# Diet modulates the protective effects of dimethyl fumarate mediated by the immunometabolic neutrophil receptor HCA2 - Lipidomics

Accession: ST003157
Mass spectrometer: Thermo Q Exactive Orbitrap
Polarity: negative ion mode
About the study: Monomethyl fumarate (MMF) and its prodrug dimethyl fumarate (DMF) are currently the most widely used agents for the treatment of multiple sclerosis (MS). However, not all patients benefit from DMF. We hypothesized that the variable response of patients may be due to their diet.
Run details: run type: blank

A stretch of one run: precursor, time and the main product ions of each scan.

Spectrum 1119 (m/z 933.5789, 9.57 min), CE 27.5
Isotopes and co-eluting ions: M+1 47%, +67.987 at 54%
peak;m/z;相対強度
1;112.987;10000
2;91.977;831
3;180.974;392
4;768.750;217
5;718.500;207
6;757.284;196
7;120.980;169
8;70.970;139

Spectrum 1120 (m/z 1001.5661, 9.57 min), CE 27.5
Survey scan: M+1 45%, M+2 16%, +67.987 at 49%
peak;m/z;相対強度
1;112.987;10000
2;91.975;1661
3;180.975;910
4;674.385;337
5;86.981;306

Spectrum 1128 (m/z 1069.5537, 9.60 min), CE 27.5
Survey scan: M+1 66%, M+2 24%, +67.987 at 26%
peak;m/z;相対強度
1;112.987;10000
2;91.975;2708
3;180.974;2070
4;248.961;1279
5;672.869;862
6;487.806;825
7;614.663;817
8;753.064;776
9;695.776;764
10;480.954;699
11;80.116;660
12;442.269;659

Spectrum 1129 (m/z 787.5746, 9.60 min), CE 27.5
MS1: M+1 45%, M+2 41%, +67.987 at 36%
peak;m/z;相対強度
1;288.293;10000
2;241.218;3196
3;737.586;935
4;91.973;671
5;91.979;617
6;288.325;506
7;659.221;363
8;216.211;345
9;172.125;323
10;466.292;317
11;159.127;298

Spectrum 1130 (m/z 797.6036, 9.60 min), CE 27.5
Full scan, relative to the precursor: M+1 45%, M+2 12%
peak;m/z;相対強度
1;288.293;10000
2;241.218;3391
3;737.584;594
4;466.294;369
5;168.044;250
6;287.287;204
7;224.070;171
8;91.973;122

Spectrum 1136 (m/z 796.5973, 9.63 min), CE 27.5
peak;m/z;相対強度
1;287.286;10000
2;241.218;3232
3;736.575;565
4;466.294;513
5;168.044;242
6;224.070;193

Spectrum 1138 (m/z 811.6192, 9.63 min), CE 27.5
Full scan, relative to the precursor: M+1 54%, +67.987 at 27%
peak;m/z;相対強度
1;288.293;10000
2;241.218;3816
3;59.014;834
4;91.973;742
5;737.583;646
6;91.979;558
7;466.295;337
8;166.079;328
9;622.178;314
10;277.691;300
11;181.908;281
12;132.114;267
13;288.267;201

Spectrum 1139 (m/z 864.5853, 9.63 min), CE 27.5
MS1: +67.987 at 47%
peak;m/z;相対強度
1;112.987;10000
2;91.977;5195
3;383.131;1479
4;184.878;1442
5;237.078;1364
6;91.972;1353
7;73.096;1282
8;168.178;1127
9;69.989;1115

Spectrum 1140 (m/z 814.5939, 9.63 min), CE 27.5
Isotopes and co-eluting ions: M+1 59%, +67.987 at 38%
peak;m/z;相対強度
1;61.988;10000
2;91.976;3108
3;593.721;902
4;313.051;810
5;226.829;804
6;195.197;735
7;96.987;695

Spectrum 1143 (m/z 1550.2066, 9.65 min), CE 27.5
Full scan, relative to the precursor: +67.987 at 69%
peak;m/z;相対強度
1;288.293;10000
2;241.218;3228
3;737.584;2761
4;289.296;2559
5;738.588;2081
6;242.221;742
7;466.296;584
8;467.297;239
9;287.289;228
10;448.286;192
11;915.218;182
12;241.242;172
13;450.222;159
14;648.263;155
15;802.814;150
16;224.071;139
17;343.404;120
18;168.044;113
19;257.560;108
20;220.374;106

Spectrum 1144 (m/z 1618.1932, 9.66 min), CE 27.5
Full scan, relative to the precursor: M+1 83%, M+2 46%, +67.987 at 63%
peak;m/z;相対強度
1;112.987;10000
2;288.293;3245
3;737.585;2546
4;241.218;1395
5;1278.096;1022
6;970.723;764
7;649.091;694
8;329.470;693
9;170.734;610
10;220.208;527
11;166.316;451
12;111.829;353

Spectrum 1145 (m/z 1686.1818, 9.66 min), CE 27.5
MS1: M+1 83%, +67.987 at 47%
peak;m/z;相対強度
1;288.294;10000
2;435.578;6470
3;527.305;5747
4;961.838;5566
5;394.021;5352
6;285.711;4692
7;300.563;4634
8;269.757;4602
9;248.589;4495
10;137.477;3325
11;137.602;3025

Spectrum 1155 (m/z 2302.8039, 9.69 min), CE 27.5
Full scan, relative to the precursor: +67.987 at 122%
peak;m/z;相対強度
1;288.293;10000
2;737.582;5542
3;241.218;3091
4;1040.028;1033
5;785.963;901
6;466.294;767
7;732.919;733
8;175.485;495

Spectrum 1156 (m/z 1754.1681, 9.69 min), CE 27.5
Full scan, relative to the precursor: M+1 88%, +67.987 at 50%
peak;m/z;相対強度
1;180.974;10000
2;1643.783;8296
3;1007.119;6260
4;877.343;6035
5;248.962;5435
6;369.977;5303
7;232.648;3953
8;146.613;3418

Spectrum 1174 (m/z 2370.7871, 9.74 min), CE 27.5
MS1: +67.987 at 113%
peak;m/z;相対強度
1;288.294;10000
2;703.439;6641
3;691.580;6348
4;589.580;5732
5;414.242;5625
6;250.372;5029
7;258.282;4829
8;210.105;4602
9;242.515;4229
10;218.023;4082

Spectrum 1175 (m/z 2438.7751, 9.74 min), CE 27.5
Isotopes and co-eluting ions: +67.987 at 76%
peak;m/z;相対強度
1;416.596;10000
2;2410.889;8945
3;172.692;7173
4;303.923;6357
5;414.575;6016
6;209.626;5244

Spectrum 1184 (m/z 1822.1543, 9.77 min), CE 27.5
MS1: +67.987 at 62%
peak;m/z;相対強度
1;248.962;10000
2;180.975;8975
3;738.307;8716
4;1665.619;8574
5;1209.561;7944
6;376.222;7397
7;372.396;6895
8;231.579;5425
9;166.686;5195
10;146.118;4011
11;156.654;3962

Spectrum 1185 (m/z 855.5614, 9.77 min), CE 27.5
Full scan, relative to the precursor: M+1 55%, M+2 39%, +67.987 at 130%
peak;m/z;相対強度
1;102.958;10000
2;91.977;6494
3;620.310;1644
4;347.219;1509
5;458.840;1492
6;249.174;1487
7;455.251;1453
8;139.909;1433
9;98.921;1425

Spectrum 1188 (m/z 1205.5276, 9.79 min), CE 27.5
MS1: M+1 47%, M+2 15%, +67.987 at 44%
peak;m/z;相対強度
1;112.987;10000
2;91.973;2908
3;248.961;2842
4;180.973;2155
5;167.170;977
6;980.815;952
7;1047.323;931
8;466.350;854
9;90.003;745

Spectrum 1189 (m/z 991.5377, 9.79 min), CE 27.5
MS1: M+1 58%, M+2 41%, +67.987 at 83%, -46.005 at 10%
peak;m/z;相対強度
1;102.958;10000
2;91.976;5747
3;112.987;2147
4;331.275;1460
5;148.901;1312
6;170.945;1216
7;336.170;1176
8;116.948;1062

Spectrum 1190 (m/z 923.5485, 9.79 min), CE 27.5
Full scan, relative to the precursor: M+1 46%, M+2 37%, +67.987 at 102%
peak;m/z;相対強度
1;102.958;10000
2;91.978;4495
3;112.988;1639
4;577.503;1290
5;143.082;1246
6;142.055;1209

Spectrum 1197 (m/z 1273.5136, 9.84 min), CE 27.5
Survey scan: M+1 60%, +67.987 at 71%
peak;m/z;相対強度
1;112.987;10000
2;91.976;7788
3;248.961;3999
4;180.974;2429
5;1094.068;1235
6;562.521;1143
7;460.268;1140
8;159.862;1082

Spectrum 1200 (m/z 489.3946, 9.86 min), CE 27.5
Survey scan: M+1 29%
peak;m/z;相対強度
1;489.395;10000
2;91.978;1979
3;91.973;1359
4;165.871;843

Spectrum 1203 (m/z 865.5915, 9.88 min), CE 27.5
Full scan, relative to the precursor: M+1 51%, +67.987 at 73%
peak;m/z;相対強度
1;112.987;10000
2;91.977;1753
3;288.290;389
4;418.220;364
5;353.148;350
6;206.250;327
7;162.057;276
8;95.903;275
9;207.787;272
10;242.280;266
11;115.978;262
12;93.040;254
13;60.974;229

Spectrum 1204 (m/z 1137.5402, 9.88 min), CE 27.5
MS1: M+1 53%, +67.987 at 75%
peak;m/z;相対強度
1;112.987;10000
2;91.973;2491
3;248.960;1764
4;180.974;1755
5;91.980;1022
6;180.901;726
7;524.111;599
8;143.949;509
9;152.964;471

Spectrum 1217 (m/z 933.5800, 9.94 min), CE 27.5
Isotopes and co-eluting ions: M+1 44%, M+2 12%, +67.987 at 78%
peak;m/z;相対強度
1;112.987;10000
2;91.976;2437
3;104.140;485
4;156.158;480
5;111.011;400

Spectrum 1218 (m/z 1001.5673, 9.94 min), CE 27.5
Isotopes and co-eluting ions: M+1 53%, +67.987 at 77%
peak;m/z;相対強度
1;112.987;10000
2;91.975;2617
3;180.974;1204
4;532.941;544
5;558.979;529
6;799.399;521
7;350.657;518
8;356.388;517
9;230.805;510
10;134.163;485
11;122.044;460

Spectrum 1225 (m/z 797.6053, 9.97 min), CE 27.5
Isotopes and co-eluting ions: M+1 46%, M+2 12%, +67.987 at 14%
peak;m/z;相対強度
1;288.293;10000
2;241.218;3362
3;737.583;596
4;466.294;390
5;168.044;297
6;224.070;186
7;287.287;158

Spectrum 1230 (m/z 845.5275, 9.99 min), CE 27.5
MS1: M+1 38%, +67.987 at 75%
peak;m/z;相対強度
1;288.293;10000
2;241.218;3071
3;709.554;2465
4;91.978;1222
5;438.261;726
6;288.262;720
7;91.972;700
8;112.987;531
9;196.038;444
10;505.008;375
11;139.874;316
12;224.831;304

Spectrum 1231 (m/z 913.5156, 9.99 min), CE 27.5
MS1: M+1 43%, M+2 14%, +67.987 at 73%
peak;m/z;相対強度
1;288.293;10000
2;709.552;3235
3;241.218;2976
4;112.987;2314
5;91.975;1721
6;879.841;520
7;805.387;501
8;347.336;451
9;79.980;405
